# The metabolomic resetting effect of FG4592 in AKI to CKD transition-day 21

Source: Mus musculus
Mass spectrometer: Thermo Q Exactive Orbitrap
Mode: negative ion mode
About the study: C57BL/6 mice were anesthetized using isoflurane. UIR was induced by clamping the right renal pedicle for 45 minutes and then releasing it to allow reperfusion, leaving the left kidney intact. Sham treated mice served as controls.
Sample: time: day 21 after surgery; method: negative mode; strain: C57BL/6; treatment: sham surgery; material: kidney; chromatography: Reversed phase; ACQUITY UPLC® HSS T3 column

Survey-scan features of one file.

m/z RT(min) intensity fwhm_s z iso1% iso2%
590.703 12.20 1.0e6 6 2 38 -
134.894 12.23 3.5e6 8 - - -
450.291 12.23 1.5e6 17 - - -
395.248 12.25 8.1e6 13 1 20 4
416.249 12.25 1.4e6 6 - - -
392.249 12.28 2.2e7 9 1 22 4
149.993 12.28 4.3e6 6 - - -
605.256 12.28 3.2e6 5 2 58 -
216.854 12.28 1.2e6 8 - - -
492.174 12.28 1.2e6 5 1 33 -
582.253 12.28 1.0e6 6 2 66 -
103.039 12.36 1.9e6 110 - - -
405.252 12.36 1.8e6 16 - - -
277.145 12.41 1.6e7 8 1 18 2
591.259 12.46 5.9e6 6 2 56 -
101.023 12.46 1.2e6 101 - - -
136.890 12.48 2.8e6 22 - - -
421.308 12.51 9.7e5 6 - - -
406.264 12.54 5.9e6 9 1 19 4
164.071 12.54 1.5e6 34 - - -
239.129 12.54 1.0e6 8 - - -
149.993 12.56 7.3e6 23 - - -
305.226 12.56 5.0e6 6 1 17 -
430.264 12.56 1.1e6 14 1 27 -
109.003 12.61 2.2e6 28 - - -
436.284 12.61 2.2e6 25 - - -
418.264 12.64 7.9e6 12 1 22 3
193.086 12.72 1.8e6 6 1 12 -
111.019 12.77 1.7e6 40 - - -
265.148 12.80 3.3e6 6 - - -
420.280 12.80 2.8e6 9 1 25 4
109.003 12.80 2.1e6 6 - - -
297.154 12.80 1.8e6 9 1 15 -
540.332 12.82 2.4e7 16 1 28 5
619.290 12.82 7.1e6 6 1 32 6
544.270 12.82 4.7e6 6 1 31 6
136.890 12.82 2.6e6 20 - - -
643.291 12.82 2.6e6 6 1 35 8
239.060 12.82 1.6e6 5 - - -
367.217 12.82 1.4e6 11 - - -
135.030 12.82 1.0e6 73 - - -
432.280 12.85 1.6e7 8 1 25 3
434.296 12.87 6.5e6 5 1 23 -
329.249 12.93 2.0e6 22 1 24 4
568.270 12.93 1.1e6 6 1 32 -
545.273 12.95 1.2e6 6 - - -
109.003 12.98 2.3e6 11 - - -
621.306 13.03 1.3e6 6 1 30 -
446.296 13.08 2.7e6 8 1 24 -
109.003 13.08 2.4e6 6 - - -
279.197 13.08 1.9e6 6 1 19 -
149.993 13.11 1.0e7 14 - - -
311.169 13.11 7.9e6 8 1 19 4
571.290 13.11 3.7e6 6 - - -
111.019 13.11 1.9e6 22 - - -
507.274 13.11 1.9e6 6 - - -
555.274 13.11 1.5e6 10 1 30 -
496.270 13.13 3.6e6 6 1 21 -
164.071 13.13 1.7e6 37 - - -
379.235 13.16 4.6e7 20 1 24 6
333.229 13.16 1.8e7 19 1 18 6
369.206 13.16 1.2e6 15 1 23 34
136.890 13.19 3.2e6 9 - - -
141.923 13.19 3.0e6 54 - - -
667.467 13.19 1.5e6 14 1 60 28
507.274 13.21 2.0e6 6 1 28 -
555.286 13.24 2.0e6 5 1 29 -
395.245 13.26 1.9e6 9 - - -
116.070 13.29 1.3e6 152 - - -
191.107 13.31 2.8e6 18 1 13 -
462.300 13.31 1.9e6 20 1 30 -
405.090 13.31 1.6e6 11 1 27 12
136.890 13.34 7.9e6 9 - - -
135.894 13.34 2.8e6 6 - - -
448.311 13.34 1.6e6 8 1 31 -
144.922 13.34 1.4e6 8 - - -
522.285 13.34 1.1e6 6 1 22 -
353.201 13.37 2.3e6 6 - - -
439.105 13.37 1.6e6 19 - - -
460.311 13.37 1.6e6 6 1 27 -
137.891 13.37 1.1e6 22 - - -
515.086 13.37 1.0e6 15 - - -
117.927 13.39 1.3e6 19 - - -
277.181 13.39 1.2e6 6 - - -
342.265 13.39 1.0e6 6 - - -
497.076 13.39 9.4e5 17 1 30 -
325.185 13.42 3.1e7 6 1 19 4
429.196 13.42 2.3e7 12 1 29 4
116.927 13.42 1.0e7 17 - - -
365.247 13.42 7.2e6 12 1 21 48
566.348 13.42 5.9e6 14 1 30 -
141.923 13.42 4.7e6 23 - - -
667.535 13.42 1.3e6 11 1 45 -
99.924 13.42 9.8e5 26 - - -
375.276 13.44 2.7e7 14 1 21 -
115.919 13.44 8.5e6 14 - - -
483.274 13.44 8.0e6 5 1 24 -
420.252 13.44 4.2e6 5 - - -
144.922 13.44 2.1e6 8 - - -
100.932 13.44 1.5e6 11 - - -
451.311 13.44 1.2e6 6 - - -
427.201 13.44 1.1e6 12 1 22 -
116.920 13.44 1.1e6 12 - - -
293.180 13.47 6.0e6 5 1 14 -
437.108 13.47 3.5e6 17 1 25 -
164.071 13.47 1.8e6 39 - - -
132.899 13.47 1.5e6 22 - - -
384.255 13.47 1.4e6 6 - - -
135.970 13.47 1.3e6 19 - - -
101.023 13.47 9.9e5 8 - - -
134.893 13.49 2.7e7 22 - - -
149.993 13.49 1.2e7 26 - - -
136.890 13.49 8.3e6 12 - - -
421.228 13.49 7.7e6 6 - - -
135.894 13.49 3.2e6 14 1 5 -
509.290 13.49 2.9e6 6 1 29 -
464.127 13.49 1.6e6 54 1 31 15
395.248 13.49 1.5e6 9 1 18 -
360.255 13.52 1.2e6 6 - - -
502.304 13.52 1.2e6 11 1 29 -
624.353 13.52 1.0e6 22 1 35 10
568.364 13.55 7.1e6 22 1 32 6
447.137 13.55 5.7e6 48 1 30 14
401.132 13.55 2.3e6 48 1 24 13
459.204 13.57 4.0e6 5 1 30 -
451.311 13.57 3.9e6 6 1 24 -
109.003 13.57 3.2e6 39 - - -
485.284 13.60 3.6e6 6 1 34 -
586.316 13.60 1.4e6 5 1 27 -
101.023 13.60 1.0e6 30 - - -
599.322 13.62 1.4e6 6 - - -
492.319 13.65 4.8e6 13 1 27 5
339.200 13.70 8.2e6 6 1 20 5
149.993 13.73 1.2e7 9 - - -
653.303 13.73 1.6e6 14 1 34 -
599.322 13.78 2.1e7 6 1 31 6
317.213 13.78 4.7e6 6 1 20 -
315.197 13.78 1.5e6 6 1 16 -
465.327 13.81 3.7e6 6 1 28 -
323.223 13.81 1.3e6 8 - - -
459.204 13.83 1.5e6 11 1 25 -
450.264 13.83 9.5e5 6 - - -
305.249 13.86 1.7e7 9 1 21 3
181.071 13.86 3.5e6 107 - - -
109.003 13.86 3.3e6 8 1 5 -
516.319 13.86 2.2e6 12 1 31 5
136.998 13.86 1.0e6 45 1 9 -
524.300 13.88 7.5e6 8 1 28 5
111.019 13.88 2.2e6 33 - - -
524.280 13.91 1.4e7 6 - - -
473.284 13.91 9.7e6 6 - - -
507.316 13.91 2.1e6 11 1 23 -
850.563 13.93 1.5e6 57 1 54 -
816.542 13.93 1.2e6 48 1 53 24
149.993 13.96 1.5e7 14 1 6 -
480.311 13.96 6.0e6 8 1 25 4
109.003 13.96 3.3e6 6 - - -
141.923 13.96 3.2e6 14 - - -
491.361 13.96 1.7e6 25 1 32 8
369.160 13.96 1.4e6 30 1 20 10
500.280 13.98 1.8e7 5 - - -
377.274 13.98 1.2e7 34 1 22 2
